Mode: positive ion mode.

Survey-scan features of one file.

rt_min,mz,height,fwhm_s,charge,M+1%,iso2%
5.57,592.201,2.2e1,4,-,-,-
5.57,155.001,1.5e1,5,-,-,-
5.58,595.289,2.3e1,3,-,-,-
5.58,115.963,1.3e1,5,-,-,-
5.59,271.187,1.4e1,3,-,-,-
5.60,139.991,1.0e1,5,-,-,-
5.61,182.978,1.6e1,6,-,-,-
5.61,102.027,8.1e0,4,-,-,-
5.63,112.962,1.2e1,9,-,-,-
5.63,114.967,9.1e0,3,-,-,-
5.64,115.966,2.0e1,8,-,-,-
5.64,100.507,1.1e1,5,-,-,-
5.65,719.215,4.8e1,5,-,-,-
5.65,169.977,1.7e1,8,-,-,-
5.65,102.013,1.2e1,5,-,-,-
5.65,102.092,1.1e1,7,-,-,-
5.67,519.239,1.1e1,4,-,-,-
5.67,156.967,7.1e0,5,-,-,-
5.67,803.232,3.5e1,3,-,-,-
5.67,112.017,2.1e1,11,-,-,-
5.67,149.954,1.0e1,6,-,-,-
5.68,130.008,1.9e1,14,-,-,-
5.70,567.169,5.4e1,3,-,-,-
5.71,141.960,4.8e1,20,-,-,-
5.71,100.509,1.3e1,15,-,-,-
5.71,112.958,1.1e1,6,-,-,-
5.74,579.136,5.0e1,2,-,-,-
5.74,112.014,2.6e1,7,-,-,-
5.74,145.927,1.6e1,6,-,-,-
5.75,772.211,2.5e1,5,-,-,-
5.76,143.957,6.8e0,3,-,-,-
5.77,186.955,3.9e1,6,-,-,-
5.77,115.963,1.3e1,3,-,-,-
5.77,137.984,6.2e0,5,-,-,-
5.78,158.003,3.3e1,47,-,-,-
5.78,102.019,1.4e1,7,-,-,-
5.78,549.116,1.3e1,4,-,-,-
5.79,467.056,7.9e0,5,-,-,-
5.79,147.972,6.1e0,5,-,-,-
5.80,331.082,3.0e1,3,-,-,-
5.80,156.972,1.5e1,4,-,-,-
5.81,149.954,9.0e0,3,-,-,-
5.83,580.137,2.4e1,4,-,-,-
5.83,117.961,1.1e1,5,-,-,-
5.84,719.205,1.5e1,2,-,-,-
5.87,227.023,2.0e1,3,-,-,-
5.89,115.966,1.9e1,7,-,-,-
5.89,112.963,1.4e1,12,-,-,-
5.89,171.999,1.0e1,3,-,-,-
5.90,169.978,1.5e1,7,-,-,-
5.90,102.092,6.1e0,5,-,-,-
5.91,1478.720,2.1e1,4,-,-,-
5.91,775.213,1.3e1,6,-,-,-
5.93,121.032,2.9e1,3,-,-,-
5.94,110.021,2.1e1,5,-,-,-
5.94,111.985,1.8e1,8,-,-,-
5.94,233.984,1.7e1,3,-,-,-
5.94,139.988,1.1e1,9,-,-,-
5.94,102.096,1.0e1,5,-,-,-
5.94,358.141,3.3e1,4,-,-,-
5.94,111.520,6.1e0,8,-,-,-
5.95,1464.528,2.1e1,5,-,-,-
5.98,145.934,1.3e1,4,-,-,-
5.98,258.889,1.0e1,4,-,-,-
5.99,110.017,1.7e1,14,-,-,-
5.99,114.971,1.0e1,5,-,-,-
5.99,745.194,1.0e1,4,-,-,-
6.00,115.963,2.0e1,6,-,-,-
6.01,211.137,4.8e1,2,-,-,-
6.02,102.013,1.9e1,8,-,-,-
6.02,182.983,1.5e1,4,-,-,-
6.02,143.970,6.1e0,6,-,-,-
6.03,925.161,6.1e0,4,-,-,-
6.03,102.099,6.1e0,4,-,-,-
6.04,111.984,2.2e1,11,-,-,-
6.05,700.197,5.1e1,3,-,-,-
6.05,126.953,1.1e1,7,-,-,-
6.06,258.885,1.2e1,5,-,-,-
6.06,236.941,7.1e0,5,-,-,-
6.07,112.016,3.1e1,19,-,-,-
6.10,186.958,4.3e1,29,-,-,-
6.11,110.016,1.7e1,6,-,-,-
6.11,527.150,2.2e1,4,-,-,-
6.11,691.195,1.1e1,7,-,-,-
6.11,111.521,1.0e1,5,-,-,-
6.12,115.965,1.7e1,5,-,-,-
6.13,141.962,4.6e1,6,-,-,-
6.13,171.999,1.6e1,6,-,-,-
6.13,156.967,9.7e0,4,-,-,-
6.14,130.009,1.6e1,8,-,-,-
6.16,117.939,1.0e1,4,-,-,-
6.16,143.041,8.7e0,4,-,-,-
6.16,114.971,1.0e1,6,-,-,-
6.16,570.353,6.2e0,6,-,-,-
6.19,100.508,1.5e1,19,-,-,-
6.20,169.978,1.4e1,8,-,-,-
6.20,126.960,1.4e1,4,-,-,-
6.22,158.003,2.6e1,5,-,-,-
6.22,143.956,1.0e1,5,-,-,-
6.22,111.982,2.3e1,5,-,-,-
